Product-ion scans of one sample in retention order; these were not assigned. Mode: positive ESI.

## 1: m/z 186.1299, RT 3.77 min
186.1309,100
163.1190,68
145.1073,30
117.0718,17
181.1296,14
107.0565,13
181.9482,13
164.1087,5

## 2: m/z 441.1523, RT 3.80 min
441.1564,100
179.1114,13
226.1126,12
167.0744,9
127.1105,9
252.8882,9
340.1227,8
225.0755,8
266.0662,8
293.0555,8
233.1573,8
258.1458,7
439.2585,6
271.0949,5
383.2005,4
348.0506,3
349.8566,3
432.0699,3

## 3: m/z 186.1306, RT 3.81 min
163.1148,100
186.1302,92
181.1231,54
145.1044,18
164.1158,10
183.1283,10
149.0972,8
162.0044,8
127.0977,6
114.0922,5

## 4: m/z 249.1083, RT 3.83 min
243.1016,100
203.1412,95
101.0560,71
245.9839,68
245.0786,55

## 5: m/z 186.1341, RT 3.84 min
181.1259,100
163.1131,95
186.1315,73
145.1074,21
127.0940,15
103.0509,7
125.9839,6
124.0834,6
89.0414,6
101.9369,6
164.1196,5
182.1147,5

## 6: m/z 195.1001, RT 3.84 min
195.1012,100
144.0595,13
136.0050,11
163.0356,10
187.0123,8

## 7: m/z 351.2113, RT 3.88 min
351.2130,100
349.1976,13
305.1817,9
349.2368,8
254.9258,8
323.1844,7
307.0800,7
333.2129,6
322.8781,6
293.2248,6
297.2060,6
291.1575,6
222.0246,5
333.1292,5
334.2988,4
333.2991,4
125.0558,3
274.9153,2

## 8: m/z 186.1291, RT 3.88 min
186.1300,100
163.1135,66
145.1040,23
181.1237,19
182.1282,15
146.1072,14
164.1196,11
144.0859,9
127.0952,8
123.1151,8
138.9903,7
79.0556,6
125.0807,6
105.9328,5
168.1076,5
122.0680,3

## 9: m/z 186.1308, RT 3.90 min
163.1153,100
186.1307,80
181.1306,21
145.1028,14
79.0216,10
177.0164,7
95.0205,6
89.0390,6
93.0365,6
165.1150,5
164.1130,5
121.0664,5
163.9669,4
170.0596,4
180.0151,4
181.0079,4
182.1197,3
146.1012,3

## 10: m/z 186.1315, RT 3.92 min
186.1315,100
163.1136,91
181.1267,49
164.1148,15
181.9489,14
145.1025,10
79.0218,8
97.0490,7
128.0936,6
121.0662,4
93.0352,3
127.0913,2
165.0744,2

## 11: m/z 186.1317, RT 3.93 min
163.1145,100
186.1302,50
181.1245,27
164.1194,15
145.1112,7
182.1282,7
145.0922,6
172.0824,5
123.0804,5
147.0740,4
181.9502,4
103.0609,4
121.0673,4
89.0443,3
139.1498,3
164.0212,3
167.1073,3

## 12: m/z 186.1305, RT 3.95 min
163.1144,100
186.1322,56
181.1253,43
145.1023,21
182.1223,10
93.0375,9
103.0564,9
164.1245,8
130.0551,6
99.0636,6
142.9269,6
117.0697,5
112.0464,5
75.0276,4
139.0814,4
146.0997,4

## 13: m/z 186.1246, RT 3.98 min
163.1150,100
181.1248,23
145.1005,22
127.0930,20
146.1081,14
182.1256,14
109.0641,13
161.1053,12
93.0401,12
181.9487,8
159.0053,7
121.0626,2

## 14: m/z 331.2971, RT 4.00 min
212.2001,100
331.2949,45
213.2066,8
307.2058,6
316.1289,4
219.1076,4
326.0783,4
152.0575,4
176.9938,3
235.1724,3
329.1929,3
296.1859,3
278.1712,3
251.0791,3
283.9628,3
296.2310,3
214.1979,3
153.0510,2

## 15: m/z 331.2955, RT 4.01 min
331.2953,100
212.1994,94
213.1941,17
297.1451,14
209.1135,12
329.2078,10
120.0988,10
328.8318,9
149.0601,8
315.1808,8
288.9069,7
223.1156,7
133.1034,6
247.0207,6
223.0641,6
194.9809,6
197.0225,5
309.0662,5

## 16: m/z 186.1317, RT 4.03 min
186.1314,100
163.1134,100
181.1262,39
164.1187,12
145.1052,12
128.0912,8
182.1302,7
97.0482,7
95.0186,5
117.0733,5
165.1116,5
162.9525,4
128.1074,4
100.0662,4
127.0924,4
142.0847,4
167.1433,4

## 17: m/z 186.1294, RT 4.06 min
163.1145,100
186.1306,53
181.1235,22
127.0922,14
145.1049,8
165.1068,7
99.0600,5
75.0266,5
164.1172,4
181.9528,4

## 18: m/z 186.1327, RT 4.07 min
163.1136,100
186.1307,68
181.1212,22
164.1165,17
93.0390,7
145.1052,7
89.0373,5
95.0158,5
127.0956,4
167.0700,4
169.1568,4
146.0995,4
169.0608,4
163.9403,3
162.8697,3
164.1513,3

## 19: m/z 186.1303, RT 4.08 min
186.1297,100
163.1150,93
181.1260,64
164.1160,12
127.0916,11
145.1040,9
99.0603,6
170.0523,5
97.0641,5
182.1198,5
112.0445,4
75.0280,4
167.1029,4
95.0163,4
146.1076,4

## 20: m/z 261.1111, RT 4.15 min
261.1119,100
221.0739,18
259.1757,17
256.9386,12
227.1323,11
204.1501,4

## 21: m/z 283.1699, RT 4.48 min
107.0484,100
189.1255,38
133.0628,25
149.0637,21
223.0941,18
223.2122,17
108.0578,16
201.0220,13
264.2742,13
223.1340,11
281.1414,10
267.1294,6

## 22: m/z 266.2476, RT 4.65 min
215.1395,100
237.2382,93
97.0616,88
246.2197,88
115.0721,83
263.0803,83
264.2347,64
194.9845,59

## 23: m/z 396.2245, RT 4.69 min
396.2206,100
224.0303,10
379.2148,10
189.1245,8
348.1928,7
269.1842,6
361.2660,6
302.1905,6
333.9491,6
336.9926,6
209.1245,5
171.1369,5
297.1648,5

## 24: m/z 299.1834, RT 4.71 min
299.1846,100
258.2600,31
172.1200,18
239.0831,16
179.1417,13
198.2330,6
248.0830,5

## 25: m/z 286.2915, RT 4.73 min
240.2329,100
286.2916,47
241.2353,27
95.0844,10
103.0796,8
128.1058,7
251.1679,6
147.0791,5
158.0477,5
240.9113,5
241.2098,4
183.9959,4
184.1735,4
114.9218,4
183.1796,3
241.1040,3

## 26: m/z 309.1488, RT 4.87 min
309.1452,100
235.0863,12
131.0828,9
133.0645,9
241.0791,9
211.0741,9
159.0738,8
303.0814,8
293.2238,8
236.0728,7
209.1170,7
174.1194,6
236.0930,6
226.1037,6
163.0273,6
212.0844,6
216.1129,6
165.0959,6

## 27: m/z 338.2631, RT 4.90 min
338.2661,100
336.2214,14
223.1484,13
189.1585,11
121.0654,10
133.1003,9
329.1937,7
336.2963,7
272.0063,7
194.8602,5
286.7671,4

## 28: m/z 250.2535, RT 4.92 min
250.2559,100
211.0611,18
94.0763,17
230.0034,12
95.0811,11

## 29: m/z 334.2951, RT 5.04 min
334.2991,100
280.2530,10
113.0652,10
332.2035,10
109.1035,9
319.2730,9
249.0613,8
103.0708,8
299.1581,8
298.2686,6
251.1171,5
291.0770,5
316.2804,3

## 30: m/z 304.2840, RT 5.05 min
304.2814,100
287.1904,13
210.9342,12
111.0785,10
269.1889,9
259.0276,8
212.9915,7
268.2626,7
286.2101,7
275.0861,6

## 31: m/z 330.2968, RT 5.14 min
294.2836,100
312.2918,25
330.3017,20
264.2677,18
295.2779,16
213.0921,15
255.1203,15
229.2391,14
313.2881,14
274.2567,14
277.2497,13
208.1160,11
314.3000,11
229.1386,11
207.1204,11
328.1354,9
247.1287,8
253.1831,7

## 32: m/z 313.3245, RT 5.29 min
268.2627,100
127.1474,22
237.0761,20
269.2639,20
269.2790,19
109.1039,18
123.0751,17
226.1080,14
186.9973,14
280.0283,11
244.0845,10
194.9812,9
279.2238,7

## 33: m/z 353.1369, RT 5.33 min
353.1350,100
95.0908,23
111.1164,21
184.1747,13
284.1394,12
185.1478,9
185.0073,8
261.1234,5

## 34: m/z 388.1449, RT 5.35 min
365.1266,100
119.0485,70
366.1293,42
383.1398,39
275.1546,39
267.1235,29
257.1521,18
384.1504,18
240.1342,17
277.2262,16
347.1172,16
302.0154,15
239.1383,13
255.1321,13
249.1092,13
348.1204,12
386.3318,12
383.1961,11

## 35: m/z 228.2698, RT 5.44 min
228.2717,100
181.9594,20
207.1277,20
95.0837,17
191.1403,17
195.1780,16
181.1551,12
161.0212,9

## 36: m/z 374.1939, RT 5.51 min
255.2306,100
237.1129,94
119.0500,59
256.2353,26
339.1436,15
247.1293,10
219.9258,9
331.2171,6

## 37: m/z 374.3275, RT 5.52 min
374.3224,100
255.2300,69
237.1144,38
119.0480,28
256.2373,14
91.0532,8
149.0717,7
239.1185,7
177.1210,6
347.9751,6
205.0216,6
244.1661,6
151.1441,6
253.9368,6
238.1116,5
331.2175,5
341.2427,5
312.2305,5

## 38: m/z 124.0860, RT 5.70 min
124.0851,100
110.5337,14

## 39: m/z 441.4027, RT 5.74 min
322.3094,100
441.4029,91
423.3354,18
229.2164,17
414.7393,15
339.0304,11
305.2886,10
274.9449,10
269.1051,10
297.2574,9
426.1396,9
416.2003,9
395.9808,9
282.2772,8
288.1826,8
374.1650,8
379.1493,8
407.2226,7

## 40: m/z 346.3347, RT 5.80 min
346.3354,100
328.3239,18
255.9157,14
268.2986,13
185.1174,12
154.9324,11
269.2260,11
310.3094,11
311.3086,11
329.2472,10
231.2298,9
322.9433,9
340.0316,7
97.0997,5
257.0736,4

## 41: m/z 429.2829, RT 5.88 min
429.2811,100
265.1005,7
205.1613,6
409.2197,5
345.0271,5
353.0006,4
237.1037,4
327.0653,3
423.3034,3
398.1901,2

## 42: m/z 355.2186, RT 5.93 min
107.0716,100
331.3034,63
209.1909,42
187.0259,41
313.2924,36
189.1260,34
336.2863,33
296.2879,31
202.0103,29
163.1458,28
349.3149,28
237.0809,28
164.9143,25
173.0911,25
124.9809,23
99.0623,23
315.0574,20
321.2149,20

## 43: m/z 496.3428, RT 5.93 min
184.0725,100
277.0113,23
411.1657,19
104.1066,17
377.1915,15
244.1748,14
463.9991,14
313.2729,13
183.1133,12
429.1970,12
381.9861,12
243.0462,11
291.1545,10
278.1843,10
493.3006,10
452.1913,8
481.3530,8
399.1850,6

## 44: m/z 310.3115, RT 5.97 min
310.3073,100
223.1320,15
89.0578,14
293.1837,12
203.0804,11
293.2853,11
96.0789,9
137.1316,8
280.2892,8
253.0673,7
145.0290,4
117.0988,3

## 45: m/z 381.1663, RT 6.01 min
381.1695,100
124.0908,11
212.2166,6
227.2048,5
211.2113,4
379.4143,4
379.0329,2

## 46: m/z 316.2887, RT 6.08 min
254.2470,100
106.0878,21
281.2593,15
273.1498,13
283.2664,11
260.1316,11
271.2055,9
239.2304,6
255.2504,5
254.2965,2

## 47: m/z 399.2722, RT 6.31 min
399.2725,100
309.2706,17
231.0967,12
382.2638,10
301.1368,6
329.0283,6
371.6955,4
361.2054,3
385.2481,3
247.2066,3

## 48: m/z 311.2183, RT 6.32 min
311.2212,100
191.1063,16
139.0729,13
149.0211,12
105.0308,8
223.0954,7
256.2188,6
237.0980,3

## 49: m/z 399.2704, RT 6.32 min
399.2672,100
309.2754,14
363.3197,12
283.2610,10
397.2842,9
310.2778,7
253.0708,7
327.0493,7
301.1937,6
310.3068,4

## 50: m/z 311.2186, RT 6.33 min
311.2194,100
211.1697,17
293.2324,15
238.1264,14
177.0551,12
293.1847,11
111.1147,9
275.2323,6
205.1009,5
147.0778,5
222.7682,4

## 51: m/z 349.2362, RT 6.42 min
349.2357,100
217.1483,12
270.1237,10
347.3477,6
315.2050,3

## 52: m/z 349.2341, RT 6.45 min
349.2355,100
75.0647,24
187.1522,19
237.1488,13
125.0618,13
195.0834,13
325.2042,13
347.1565,12
153.0504,11
223.1027,9
224.1642,9

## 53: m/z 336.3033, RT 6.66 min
319.2830,100
320.2903,25
151.0979,23
89.0558,12
97.0989,11
91.0731,11
133.0876,6
99.0798,6
287.9040,5
321.2871,5
296.1387,4
169.1830,2

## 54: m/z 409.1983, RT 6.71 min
409.1976,100
375.0192,10
295.1024,8
271.1565,7
377.0422,6
373.2961,6
181.1205,6
240.2445,5
405.7952,3

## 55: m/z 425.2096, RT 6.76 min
425.2137,100
365.1953,40
207.0628,16
281.1414,14
347.3172,12
267.1474,10
279.1730,10
285.2695,10
174.1406,9
239.2409,8
423.3431,7
168.0384,7
399.0345,7
366.1900,5
375.0462,3
178.0897,2
348.9848,2

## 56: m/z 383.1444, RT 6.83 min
327.0781,100
383.1417,55
328.0811,24
133.1012,24
233.0431,24
226.0740,14
323.2554,14
97.0971,13
261.2517,13
251.0430,12
231.1564,12
157.0174,12
228.0894,11
230.0979,11
228.1751,10
343.2025,9
182.0861,9
321.1205,8

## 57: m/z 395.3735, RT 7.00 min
377.3247,100
378.3328,33
195.1247,22
159.1158,19
126.0744,8
133.0861,8
188.1533,7
107.0747,7
269.0865,7
178.1126,7
333.2927,6
251.1254,6
151.0943,6
233.2215,6
266.1487,6
289.1973,6
125.1336,6
241.1930,6

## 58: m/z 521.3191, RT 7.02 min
521.3208,100
409.1966,55
265.0818,19
177.1174,10
127.0411,9
126.0639,8
185.1256,8
347.2802,7
519.3726,7
161.1285,7
185.1052,7
245.1367,7
221.1092,6
283.2608,6
309.2361,6
308.8829,6
463.3547,6
253.0976,6

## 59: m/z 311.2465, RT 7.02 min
97.1041,100
131.0897,100
257.2423,81
155.1807,79
269.2418,57
181.1651,44
169.1224,43
267.2224,40
308.9049,40

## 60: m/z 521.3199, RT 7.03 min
521.3190,100
409.1940,87
339.2812,42
321.1520,35
166.0862,27
410.1962,24
263.1627,20
277.1051,18
265.0828,18
311.2986,17
207.0386,17
82.9406,15
185.1054,15
259.2477,14
438.2376,14
191.0051,14
325.1291,14
181.0785,13

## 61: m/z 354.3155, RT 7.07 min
354.3183,100
331.3074,74
313.2870,21
332.3018,15
108.0918,14
113.0960,11
95.0511,11
181.0794,11
131.0831,10
153.0985,10
231.1322,10
332.3377,10
183.1675,9
295.2786,9
338.3850,9
135.1145,8
277.2806,5
301.0184,5

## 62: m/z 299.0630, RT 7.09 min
299.0615,100
281.0501,29
149.1352,27
266.9913,17
240.2244,16
286.0206,15
249.9915,12
225.0363,10

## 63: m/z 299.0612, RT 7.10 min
299.0624,100
283.0310,30
266.9955,28
281.0606,11
249.9940,9
282.2797,9
283.1832,8
282.0425,8
268.9949,7
250.9837,7
267.0210,7
227.0195,6
164.9783,6
284.0448,5
223.0291,5
259.1100,5
268.0057,5
266.0208,5

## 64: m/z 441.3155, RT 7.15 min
441.3169,100
361.3289,19
151.0979,9
362.3304,5
231.0508,4
163.1438,4
205.1925,3
311.2911,3
365.1595,3
199.1051,3
193.0876,3
309.2559,3
439.2491,2
152.1004,2
365.1919,2
315.2241,2
353.2694,2
423.3678,1

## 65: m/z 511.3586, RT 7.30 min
511.3588,100
277.0928,5
283.2678,4
85.0960,4
133.0878,4
281.1326,4
177.1098,4
284.2731,4
154.0921,3
495.4529,3
155.1777,3
265.1431,3
509.3683,2
493.3927,2
326.2780,2
355.2711,2
376.2164,2
416.0860,2

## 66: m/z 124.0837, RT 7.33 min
124.0877,100
124.0397,9
123.0884,7

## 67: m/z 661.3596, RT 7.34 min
661.3573,100
311.2953,30
541.3998,11
581.4745,7
659.4114,6
177.1140,6
347.1762,6
325.2734,6
133.0869,5
87.0399,5
623.4485,5
323.1245,4
339.2492,4
195.0595,4
117.0953,4
120.0928,4
253.1193,4
287.8736,4

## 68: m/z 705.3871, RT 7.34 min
705.3848,100
585.4349,27
626.4990,8
218.9207,5
586.4651,5
267.1766,5
395.2031,5
586.4291,4
386.9942,4
492.3332,4
381.2406,4
452.3356,4
167.1058,4
687.4652,4
476.3093,4
500.3191,4
535.3661,4
575.3440,4

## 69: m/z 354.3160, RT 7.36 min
354.3192,100
331.3019,99
313.2864,30
117.0708,21
332.3082,20
95.0162,14
128.1096,13
350.3145,10
329.3006,9
145.1059,8
314.2936,8
135.0866,8
147.0850,8
211.0544,8
239.2176,8
153.1619,7
338.3268,7
79.0224,7

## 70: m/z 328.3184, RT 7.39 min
328.3170,100
326.2748,22
102.0644,21
311.2988,20
310.2856,20
187.0932,19
268.2625,18
299.2534,18
293.2201,14
237.2114,14
256.2644,12
207.1203,7
312.0732,5

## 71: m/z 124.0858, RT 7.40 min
124.0865,100
115.9589,5

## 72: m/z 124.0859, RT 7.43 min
124.0871,100
116.9735,12

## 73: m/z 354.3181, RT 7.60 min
331.3017,100
354.3165,93
332.3072,26
333.3188,12
95.0189,11
313.2952,10
163.1032,9
95.0913,9
136.0881,8
230.1366,8
101.0436,7
165.0897,7
314.2867,7
147.0817,7
113.0840,7
349.3159,6
167.1045,6
131.0900,6

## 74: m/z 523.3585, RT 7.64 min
523.3544,100
521.3370,41
211.0956,35
168.0353,15
507.4225,13
481.3624,12
173.1327,11
313.2781,11
209.0813,11
491.1782,10
411.3658,10
217.1674,10
481.4043,9
379.2660,9
283.1761,8
397.1895,8
201.1644,8
473.3431,8

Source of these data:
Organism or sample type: Homo sapiens
Instrument: maXis
Preparation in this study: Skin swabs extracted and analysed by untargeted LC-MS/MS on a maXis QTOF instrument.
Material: skin swab
Clinical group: psoriasis
Title: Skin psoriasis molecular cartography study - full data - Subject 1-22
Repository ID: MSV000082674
